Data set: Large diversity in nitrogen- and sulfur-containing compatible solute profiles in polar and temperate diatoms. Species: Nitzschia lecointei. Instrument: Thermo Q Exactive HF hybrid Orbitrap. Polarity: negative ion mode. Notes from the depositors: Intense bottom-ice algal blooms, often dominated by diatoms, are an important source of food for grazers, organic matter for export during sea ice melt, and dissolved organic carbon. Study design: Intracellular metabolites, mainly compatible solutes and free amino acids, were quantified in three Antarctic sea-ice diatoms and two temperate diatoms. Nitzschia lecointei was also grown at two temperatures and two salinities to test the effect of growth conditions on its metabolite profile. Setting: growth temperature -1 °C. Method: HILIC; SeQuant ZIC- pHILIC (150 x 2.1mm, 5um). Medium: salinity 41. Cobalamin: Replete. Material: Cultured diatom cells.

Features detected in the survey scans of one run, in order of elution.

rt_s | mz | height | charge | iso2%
56 | 150.067 | 5.4e5 | - | -
56 | 134.035 | 5.0e5 | - | -
56 | 95.024 | 4.8e5 | - | -
56 | 130.040 | 4.5e5 | - | -
56 | 124.051 | 4.4e5 | - | -
56 | 99.019 | 4.2e5 | - | -
56 | 118.040 | 3.9e5 | - | -
56 | 157.051 | 3.3e5 | - | -
56 | 186.078 | 3.2e5 | - | -
56 | 162.067 | 3.2e5 | - | -
56 | 171.067 | 3.0e5 | - | -
56 | 107.024 | 3.0e5 | - | -
56 | 60.957 | 2.9e5 | - | -
56 | 144.056 | 2.1e5 | - | -
56 | 99.925 | 2.0e5 | - | -
56 | 189.078 | 1.8e5 | - | -
56 | 164.035 | 1.2e5 | - | -
58 | 61.016 | 3.6e5 | - | -
59 | 61.115 | 6.6e5 | - | -
59 | 60.869 | 6.0e5 | - | -
59 | 60.973 | 1.7e5 | - | -
59 | 89.023 | 1.2e5 | - | -
64 | 61.010 | 1.7e5 | - | -
64 | 74.993 | 1.5e5 | - | -
66 | 65.013 | 6.5e5 | - | -
66 | 92.024 | 4.6e5 | - | -
66 | 133.051 | 3.9e5 | - | -
66 | 131.035 | 3.7e5 | - | -
66 | 61.027 | 2.9e5 | - | -
66 | 114.019 | 2.1e5 | - | -
66 | 65.997 | 2.1e5 | - | -
66 | 138.910 | 1.2e5 | - | -
67 | 60.967 | 6.2e5 | - | -
68 | 214.080 | 3.1e5 | - | -
69 | 210.059 | 3.6e5 | - | -
69 | 227.499 | 2.1e5 | - | -
70 | 61.005 | 2.5e5 | - | -
70 | 101.023 | 1.0e5 | - | -
72 | 206.163 | 1.5e5 | - | -
72 | 108.019 | 1.2e5 | - | -
74 | 213.074 | 3.1e5 | - | -
74 | 61.004 | 1.7e5 | - | -
75 | 60.869 | 6.4e5 | - | -
75 | 227.494 | 2.0e5 | - | -
76 | 138.066 | 1.7e5 | - | -
76 | 134.071 | 1.6e5 | - | -
76 | 74.993 | 1.3e5 | - | -
77 | 61.115 | 6.8e5 | - | -
77 | 145.051 | 3.3e5 | - | -
77 | 122.035 | 1.4e5 | - | -
77 | 173.083 | 1.0e5 | - | -
77 | 146.071 | 8.4e4 | - | -
79 | 214.080 | 2.7e5 | - | -
79 | 118.926 | 1.4e5 | - | -
80 | 61.005 | 2.5e5 | - | -
82 | 61.036 | 2.7e5 | - | -
83 | 96.056 | 9.5e4 | - | -
85 | 227.491 | 1.6e5 | - | -
85 | 206.163 | 1.4e5 | - | -
85 | 239.140 | 1.3e5 | - | -
85 | 87.008 | 9.6e4 | - | -
87 | 88.039 | 1.7e5 | - | -
87 | 227.201 | 1.4e5 | - | -
88 | 227.494 | 1.9e5 | - | -
90 | 117.091 | 8.9e4 | - | -
91 | 163.062 | 2.9e5 | - | -
92 | 132.056 | 6.6e5 | - | -
92 | 61.017 | 5.7e5 | - | -
92 | 120.056 | 5.0e5 | - | -
92 | 105.045 | 4.2e5 | - | -
92 | 121.051 | 3.9e5 | - | -
92 | 133.051 | 3.6e5 | - | -
92 | 130.040 | 3.6e5 | - | -
92 | 131.035 | 3.4e5 | - | -
92 | 118.040 | 3.0e5 | - | -
92 | 171.067 | 2.8e5 | - | -
92 | 186.078 | 2.7e5 | - | -
93 | 100.039 | 1.5e5 | - | -
95 | 61.010 | 1.8e5 | - | -
95 | 138.019 | 9.1e4 | - | -
96 | 112.998 | 2.2e5 | - | -
96 | 60.974 | 1.6e5 | - | -
96 | 336.328 | 1.3e5 | - | -
97 | 60.869 | 6.6e5 | - | -
98 | 68.013 | 5.7e5 | - | -
98 | 136.051 | 5.0e5 | - | -
98 | 105.045 | 4.9e5 | - | -
98 | 81.045 | 4.8e5 | - | -
98 | 110.035 | 4.8e5 | - | -
98 | 82.029 | 4.7e5 | - | -
98 | 111.055 | 4.7e5 | - | -
98 | 130.040 | 4.4e5 | - | -
98 | 123.055 | 4.3e5 | - | -
98 | 121.051 | 3.9e5 | - | -
98 | 133.051 | 3.8e5 | - | -
98 | 61.017 | 3.7e5 | - | -
98 | 134.035 | 3.7e5 | - | -
98 | 65.997 | 3.5e5 | - | -
98 | 95.024 | 3.3e5 | - | -
98 | 99.019 | 3.2e5 | - | -
98 | 124.051 | 2.9e5 | - | -
98 | 107.024 | 2.8e5 | - | -
98 | 177.078 | 2.5e5 | - | -
98 | 97.040 | 2.3e5 | - | -
99 | 368.977 | 5.8e5 | - | -
99 | 412.967 | 5.3e5 | - | -
99 | 61.004 | 3.3e5 | - | -
99 | 239.140 | 9.1e4 | - | -
100 | 568.403 | 2.2e5 | - | -
100 | 309.175 | 1.4e5 | - | -
101 | 268.983 | 3.4e5 | - | -
101 | 339.200 | 3.1e5 | - | -
101 | 251.133 | 1.9e5 | - | -
101 | 118.926 | 1.6e5 | - | -
102 | 101.023 | 1.1e5 | - | -
103 | 355.322 | 3.2e5 | - | -
103 | 383.353 | 1.6e5 | - | -
103 | 206.163 | 9.5e4 | - | -
104 | 114.019 | 1.2e5 | - | -
105 | 327.291 | 3.2e5 | - | -
105 | 120.056 | 2.6e5 | - | -
105 | 130.040 | 1.9e5 | - | -
105 | 118.040 | 1.3e5 | - | -
106 | 277.145 | 3.9e5 | - | -
106 | 275.202 | 3.4e5 | - | -
106 | 251.202 | 3.3e5 | - | -
106 | 157.051 | 1.8e5 | - | -
106 | 133.051 | 1.7e5 | - | -
107 | 253.217 | 2.1e5 | - | -
107 | 96.056 | 1.4e5 | - | -
108 | 60.869 | 5.9e5 | - | -
108 | 61.010 | 2.0e5 | - | -
109 | 162.982 | 6.9e5 | - | -
109 | 269.213 | 5.0e5 | - | -
109 | 118.992 | 4.8e5 | - | -
109 | 225.186 | 3.0e5 | - | -
109 | 61.027 | 2.9e5 | - | -
109 | 227.489 | 2.1e5 | - | -
109 | 289.181 | 1.7e5 | - | -
109 | 164.035 | 1.6e5 | - | -
110 | 295.192 | 3.7e5 | - | -
110 | 215.165 | 1.7e5 | - | -
110 | 275.166 | 1.5e5 | - | -
111 | 293.176 | 4.8e5 | - | -
111 | 291.197 | 4.4e5 | - | -
111 | 299.202 | 1.5e5 | - | -
111 | 201.149 | 1.5e5 | - | -
112 | 347.187 | 5.3e5 | - | -
112 | 311.223 | 2.5e5 | - | -
112 | 241.181 | 2.2e5 | - | -
112 | 297.171 | 2.1e5 | - | -
112 | 273.150 | 1.8e5 | - | -
113 | 435.412 | 5.4e5 | 1 | -
113 | 132.056 | 4.8e5 | - | -
113 | 82.040 | 4.6e5 | - | -
113 | 347.223 | 3.6e5 | - | -
113 | 82.029 | 3.5e5 | - | -
113 | 163.062 | 2.1e5 | - | -
113 | 329.176 | 2.0e5 | - | -
113 | 277.181 | 1.9e5 | - | -
113 | 171.067 | 1.8e5 | - | -
113 | 313.181 | 1.7e5 | - | -
113 | 183.139 | 1.4e5 | - | -
113 | 363.218 | 1.4e5 | - | -
113 | 319.156 | 1.3e5 | - | -
113 | 412.198 | 1.2e5 | - | -
113 | 95.024 | 1.1e5 | - | -
114 | 185.154 | 5.5e5 | - | -
114 | 307.192 | 4.4e5 | - | -
114 | 271.228 | 3.1e5 | - | -
114 | 267.197 | 2.4e5 | - | -
114 | 187.133 | 2.1e5 | - | -
114 | 101.060 | 1.6e5 | - | -
114 | 233.155 | 1.1e5 | - | -
114 | 363.182 | 4.2e5 | - | -
114 | 527.254 | 3.9e5 | - | -
114 | 265.181 | 2.3e5 | - | -
114 | 359.223 | 2.2e5 | - | -
114 | 321.171 | 1.3e5 | - | -
114 | 367.249 | 1.2e5 | - | -
114 | 115.039 | 9.8e4 | - | -
115 | 547.223 | 3.9e5 | - | -
115 | 247.134 | 3.3e5 | - | -
115 | 60.957 | 2.3e5 | - | -
115 | 227.484 | 2.0e5 | - | -
115 | 253.145 | 1.5e5 | - | -
115 | 72.008 | 1.3e5 | - | -
116 | 60.869 | 6.0e5 | - | -
116 | 315.254 | 4.7e5 | - | -
116 | 186.154 | 4.4e5 | - | -
116 | 173.118 | 3.6e5 | - | -
116 | 335.224 | 3.3e5 | - | -
116 | 283.192 | 2.7e5 | - | -
116 | 245.155 | 1.8e5 | - | -
116 | 379.213 | 1.3e5 | - | -
116 | 213.149 | 1.3e5 | - | -
116 | 72.992 | 1.0e5 | - | -
117 | 355.249 | 6.6e5 | - | -
117 | 331.192 | 4.7e5 | - | -
117 | 233.118 | 2.9e5 | - | -
